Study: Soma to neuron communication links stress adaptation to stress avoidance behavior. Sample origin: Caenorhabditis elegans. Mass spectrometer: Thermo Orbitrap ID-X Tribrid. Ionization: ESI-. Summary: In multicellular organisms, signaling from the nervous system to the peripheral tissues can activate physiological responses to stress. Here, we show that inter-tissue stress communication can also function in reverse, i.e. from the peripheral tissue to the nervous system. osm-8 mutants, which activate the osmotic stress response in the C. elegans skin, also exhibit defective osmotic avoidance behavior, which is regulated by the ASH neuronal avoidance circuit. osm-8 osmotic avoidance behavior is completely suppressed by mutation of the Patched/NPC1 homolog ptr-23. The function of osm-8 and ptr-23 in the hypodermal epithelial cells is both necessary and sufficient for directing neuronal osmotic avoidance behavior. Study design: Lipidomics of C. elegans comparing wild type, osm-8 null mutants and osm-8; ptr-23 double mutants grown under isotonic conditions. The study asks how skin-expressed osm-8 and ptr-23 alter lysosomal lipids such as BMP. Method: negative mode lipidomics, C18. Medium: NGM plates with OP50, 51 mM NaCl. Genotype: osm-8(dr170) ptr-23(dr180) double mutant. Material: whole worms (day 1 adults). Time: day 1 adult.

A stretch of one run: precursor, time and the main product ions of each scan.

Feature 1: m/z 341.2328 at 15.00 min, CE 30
big peaks, above 50% of base peak: 341.2311 59.0140 87.0087 243.7407 160.8824 274.1077. mid-size peaks, 15-50%: 191.0151 83.8776.

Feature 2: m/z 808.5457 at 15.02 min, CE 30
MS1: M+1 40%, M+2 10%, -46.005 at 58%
big peaks, above 50% of base peak: 281.2484. mid-size peaks, 15-50%: 726.5439. small peaks, below 15%: 462.3032 282.2528 281.2091 444.2867 114.1102 99.8837.

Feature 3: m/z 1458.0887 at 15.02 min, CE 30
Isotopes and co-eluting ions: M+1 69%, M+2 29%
big peaks, above 50% of base peak: 281.2482. mid-size peaks, 15-50%: 730.5459. small peaks, below 15%: 269.2487 726.5533 976.4282 267.2356 361.4263 220.2509.

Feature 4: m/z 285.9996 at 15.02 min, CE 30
big peaks, above 50% of base peak: 59.0138. mid-size peaks, 15-50%: 267.1968 201.9762 113.0620 98.9378.

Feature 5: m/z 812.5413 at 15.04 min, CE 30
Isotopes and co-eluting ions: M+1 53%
big peaks, above 50% of base peak: 281.2486. mid-size peaks, 15-50%: 269.2471 730.5392 267.2333. small peaks, below 15%: 403.2620 283.2661 307.2644 295.2653 296.2670 167.7986 140.0116.

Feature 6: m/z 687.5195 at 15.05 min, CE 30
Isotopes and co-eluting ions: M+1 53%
big peaks, above 50% of base peak: 134.7661 253.9383.

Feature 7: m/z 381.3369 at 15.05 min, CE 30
big peaks, above 50% of base peak: 381.3316. mid-size peaks, 15-50%: 129.0124. small peaks, below 15%: 345.8571 278.9493.

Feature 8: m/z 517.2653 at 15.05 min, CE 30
big peaks, above 50% of base peak: 59.0138. mid-size peaks, 15-50%: 97.0661 61.9881 105.9983 87.0090 95.9474 113.0613 301.2084.

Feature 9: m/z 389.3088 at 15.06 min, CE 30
big peaks, above 50% of base peak: 59.0138. small peaks, below 15%: 331.6752 93.7008 57.1326.

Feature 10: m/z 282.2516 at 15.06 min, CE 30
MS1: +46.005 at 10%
big peaks, above 50% of base peak: 282.2517. small peaks, below 15%: 196.1497 188.4797 95.8203 168.5135.

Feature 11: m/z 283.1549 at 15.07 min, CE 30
big peaks, above 50% of base peak: 283.2641. small peaks, below 15%: 283.1946 282.2521 283.3456 283.1791.

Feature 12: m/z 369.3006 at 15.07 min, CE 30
big peaks, above 50% of base peak: 369.2968. mid-size peaks, 15-50%: 59.0139 99.0086 102.8616 87.8753 50.9648.

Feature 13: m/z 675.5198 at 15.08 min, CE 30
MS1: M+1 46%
big peaks, above 50% of base peak: 257.1506 75.8765 130.0712.

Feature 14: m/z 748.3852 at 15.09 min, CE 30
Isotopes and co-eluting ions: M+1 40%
big peaks, above 50% of base peak: 122.0449 108.0705 176.9507 346.2970.

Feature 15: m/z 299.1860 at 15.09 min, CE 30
big peaks, above 50% of base peak: 299.1886 59.0137. mid-size peaks, 15-50%: 87.0089 134.8466 217.0024.

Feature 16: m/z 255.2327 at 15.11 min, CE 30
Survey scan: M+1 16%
big peaks, above 50% of base peak: 255.2324. small peaks, below 15%: 87.0086.

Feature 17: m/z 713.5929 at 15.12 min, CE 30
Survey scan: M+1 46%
big peaks, above 50% of base peak: 265.2176 279.2328. mid-size peaks, 15-50%: 187.8966 564.2880 237.8246 90.0598.

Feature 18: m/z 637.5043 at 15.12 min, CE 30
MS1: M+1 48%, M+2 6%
big peaks, above 50% of base peak: 365.3316 203.5370 99.2209 213.5870.

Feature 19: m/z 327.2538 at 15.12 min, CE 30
big peaks, above 50% of base peak: 327.2566 59.0139. mid-size peaks, 15-50%: 309.2452 99.0459 140.8183 269.1759 53.0444 105.8682.

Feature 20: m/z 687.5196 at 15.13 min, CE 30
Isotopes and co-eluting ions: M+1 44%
big peaks, above 50% of base peak: 250.9209 122.0768 633.0668 79.8767.

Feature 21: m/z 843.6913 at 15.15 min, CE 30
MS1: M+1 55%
big peaks, above 50% of base peak: 279.2326 281.2493 267.2347 163.8751.

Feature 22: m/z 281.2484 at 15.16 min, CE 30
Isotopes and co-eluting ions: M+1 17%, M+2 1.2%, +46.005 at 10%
big peaks, above 50% of base peak: 281.2485. small peaks, below 15%: 237.1863.

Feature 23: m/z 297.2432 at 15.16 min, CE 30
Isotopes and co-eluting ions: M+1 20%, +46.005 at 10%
big peaks, above 50% of base peak: 297.2435. small peaks, below 15%: 121.9268.

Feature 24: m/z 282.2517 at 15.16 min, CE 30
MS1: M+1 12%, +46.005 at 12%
big peaks, above 50% of base peak: 282.2516. small peaks, below 15%: 59.0138 182.9870 71.0439.

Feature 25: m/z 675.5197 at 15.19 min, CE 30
big peaks, above 50% of base peak: 227.2013. mid-size peaks, 15-50%: 339.0476 113.1061 151.1786.

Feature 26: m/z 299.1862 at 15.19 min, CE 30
big peaks, above 50% of base peak: 59.0138 299.1897 87.0089. mid-size peaks, 15-50%: 217.0025 281.2115 113.0607 57.0346 51.9912 75.0650.

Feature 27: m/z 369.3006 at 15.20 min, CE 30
big peaks, above 50% of base peak: 369.2961. mid-size peaks, 15-50%: 59.0136 108.8994 124.1385.

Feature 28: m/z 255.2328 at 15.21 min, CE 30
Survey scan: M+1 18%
big peaks, above 50% of base peak: 255.2324. small peaks, below 15%: 87.0085.

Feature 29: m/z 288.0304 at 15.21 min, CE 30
big peaks, above 50% of base peak: 59.0138. small peaks, below 15%: 227.9736 203.9725 228.9801 185.9624.

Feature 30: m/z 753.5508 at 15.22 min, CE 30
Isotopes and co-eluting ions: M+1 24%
big peaks, above 50% of base peak: 304.2367 303.2331 305.2406. mid-size peaks, 15-50%: 753.5606 466.3248. small peaks, below 15%: 747.2584 252.7934 580.3755 330.7130 421.9282 306.2466.

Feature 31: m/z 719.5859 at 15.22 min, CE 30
big peaks, above 50% of base peak: 269.2483 270.2518. small peaks, below 15%: 361.1303 241.2180 140.0122 467.2963 293.0691 466.2938 271.2550 270.2140 196.0384 269.2104.

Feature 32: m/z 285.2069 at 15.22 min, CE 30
big peaks, above 50% of base peak: 285.2093 59.0138. mid-size peaks, 15-50%: 267.1961 57.0344 87.0090.

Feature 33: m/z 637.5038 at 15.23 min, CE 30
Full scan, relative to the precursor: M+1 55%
big peaks, above 50% of base peak: 338.1114 409.4039 80.0924 112.0047 112.9500.

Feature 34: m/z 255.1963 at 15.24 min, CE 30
big peaks, above 50% of base peak: 255.1969. small peaks, below 15%: 234.1165.

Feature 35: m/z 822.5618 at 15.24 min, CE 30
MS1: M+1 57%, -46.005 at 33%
big peaks, above 50% of base peak: 279.2327. mid-size peaks, 15-50%: 740.5649. small peaks, below 15%: 773.6281 478.3272 168.0420 256.2386 194.0712 406.2512 248.3114.

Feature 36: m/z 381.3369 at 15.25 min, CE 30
big peaks, above 50% of base peak: 134.3622 199.0794 204.0516.

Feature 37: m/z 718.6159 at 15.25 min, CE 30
big peaks, above 50% of base peak: 269.2484. small peaks, below 15%: 270.2517 241.2178 466.2942 361.1317 448.2840 140.0118.

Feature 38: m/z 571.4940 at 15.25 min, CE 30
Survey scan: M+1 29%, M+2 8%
big peaks, above 50% of base peak: 206.0507 293.8142 432.8389 78.0607 443.9928 207.1226.

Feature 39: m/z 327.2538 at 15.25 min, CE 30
big peaks, above 50% of base peak: 327.2576. mid-size peaks, 15-50%: 59.0139 307.0568 309.2462 113.0609.

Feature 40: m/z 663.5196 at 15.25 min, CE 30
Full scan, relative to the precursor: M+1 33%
big peaks, above 50% of base peak: 529.8205 207.7829 146.8606 327.1096.

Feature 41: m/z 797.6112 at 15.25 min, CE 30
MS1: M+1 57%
big peaks, above 50% of base peak: 281.2482 309.2799 279.2313 141.0171. mid-size peaks, 15-50%: 795.1019 87.8612 513.3792 116.1463 162.0885.

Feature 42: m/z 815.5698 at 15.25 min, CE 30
big peaks, above 50% of base peak: 307.2638 308.2690 281.2505. mid-size peaks, 15-50%: 100.9337 159.0670 282.2534 158.9748 295.2652 796.7864 120.0620 117.0412.

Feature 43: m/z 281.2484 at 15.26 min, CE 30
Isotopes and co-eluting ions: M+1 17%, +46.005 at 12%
big peaks, above 50% of base peak: 281.2484. small peaks, below 15%: 237.1853.

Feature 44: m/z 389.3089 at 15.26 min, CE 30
big peaks, above 50% of base peak: 59.0138. small peaks, below 15%: 57.0345 97.0970 192.9518.

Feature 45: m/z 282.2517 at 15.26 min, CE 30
big peaks, above 50% of base peak: 282.2521. small peaks, below 15%: 67.0227 120.9674 57.0664.

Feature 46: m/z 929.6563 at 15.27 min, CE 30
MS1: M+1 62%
big peaks, above 50% of base peak: 141.0168. mid-size peaks, 15-50%: 773.6187. small peaks, below 15%: 168.0428 157.0507 849.8661 774.6102 897.7393 115.1251.

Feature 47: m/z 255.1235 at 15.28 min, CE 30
big peaks, above 50% of base peak: 255.2324. small peaks, below 15%: 255.1971 255.2592 255.1237 255.1619.

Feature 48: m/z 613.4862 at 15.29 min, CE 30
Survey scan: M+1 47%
big peaks, above 50% of base peak: 143.4790 114.8686 206.4297 301.6368 147.2779.

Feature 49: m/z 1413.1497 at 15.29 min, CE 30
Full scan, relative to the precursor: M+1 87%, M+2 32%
big peaks, above 50% of base peak: 281.2483 756.5563. mid-size peaks, 15-50%: 295.2645 282.2518. small peaks, below 15%: 185.8400.

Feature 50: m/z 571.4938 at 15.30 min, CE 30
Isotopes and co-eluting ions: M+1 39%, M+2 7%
big peaks, above 50% of base peak: 443.9893 61.9884 160.4868 120.3590 61.3730 107.3497 79.8703.

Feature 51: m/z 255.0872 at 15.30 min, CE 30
big peaks, above 50% of base peak: 255.0873 131.9574.

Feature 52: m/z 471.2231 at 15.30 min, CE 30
big peaks, above 50% of base peak: 59.0139. mid-size peaks, 15-50%: 143.4346 147.9540 121.7075.

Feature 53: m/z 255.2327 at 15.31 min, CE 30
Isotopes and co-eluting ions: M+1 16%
big peaks, above 50% of base peak: 255.2325. small peaks, below 15%: 87.0085.

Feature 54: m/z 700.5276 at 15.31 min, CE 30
big peaks, above 50% of base peak: 267.2329. small peaks, below 15%: 700.5295 253.2174 450.2988 268.2364 432.2886 140.0121.

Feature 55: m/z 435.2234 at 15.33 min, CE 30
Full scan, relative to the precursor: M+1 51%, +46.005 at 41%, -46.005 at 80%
big peaks, above 50% of base peak: 59.0137 57.0344. mid-size peaks, 15-50%: 348.1544 75.4899 125.3985 125.8035 65.7199 298.6575 79.5233 277.5249.

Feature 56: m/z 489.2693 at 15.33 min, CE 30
big peaks, above 50% of base peak: 489.2765 59.0137 175.5839. mid-size peaks, 15-50%: 102.6836 68.5167.

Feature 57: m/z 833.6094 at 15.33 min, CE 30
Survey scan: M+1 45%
big peaks, above 50% of base peak: 773.6185. mid-size peaks, 15-50%: 168.0424 774.6248. small peaks, below 15%: 92.8985 303.3582 234.9411 160.9571 192.9408.

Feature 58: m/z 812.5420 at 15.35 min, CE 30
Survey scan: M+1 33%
big peaks, above 50% of base peak: 267.2326. mid-size peaks, 15-50%: 283.2643 730.5381. small peaks, below 15%: 281.2491 267.1954 268.2362 480.3063 295.2646 462.0614 184.2076 98.9708 118.9191 131.8559.

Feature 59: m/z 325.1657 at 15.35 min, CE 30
big peaks, above 50% of base peak: 137.1344 194.9637 281.2128 55.9535.

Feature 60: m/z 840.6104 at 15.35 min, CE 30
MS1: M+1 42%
big peaks, above 50% of base peak: 279.2316 281.2488. mid-size peaks, 15-50%: 282.2531 295.2675 214.0165 88.0103.

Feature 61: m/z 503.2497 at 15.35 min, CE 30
big peaks, above 50% of base peak: 59.0138. mid-size peaks, 15-50%: 94.5907 392.0701 93.0210 86.4041 213.6314 178.6014.

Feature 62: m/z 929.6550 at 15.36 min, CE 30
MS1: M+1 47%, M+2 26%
big peaks, above 50% of base peak: 141.0167. mid-size peaks, 15-50%: 773.6155. small peaks, below 15%: 168.0430 774.6297 142.0198 576.8349.

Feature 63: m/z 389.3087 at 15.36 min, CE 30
big peaks, above 50% of base peak: 59.0138. small peaks, below 15%: 87.0089 52.9961 107.7822.
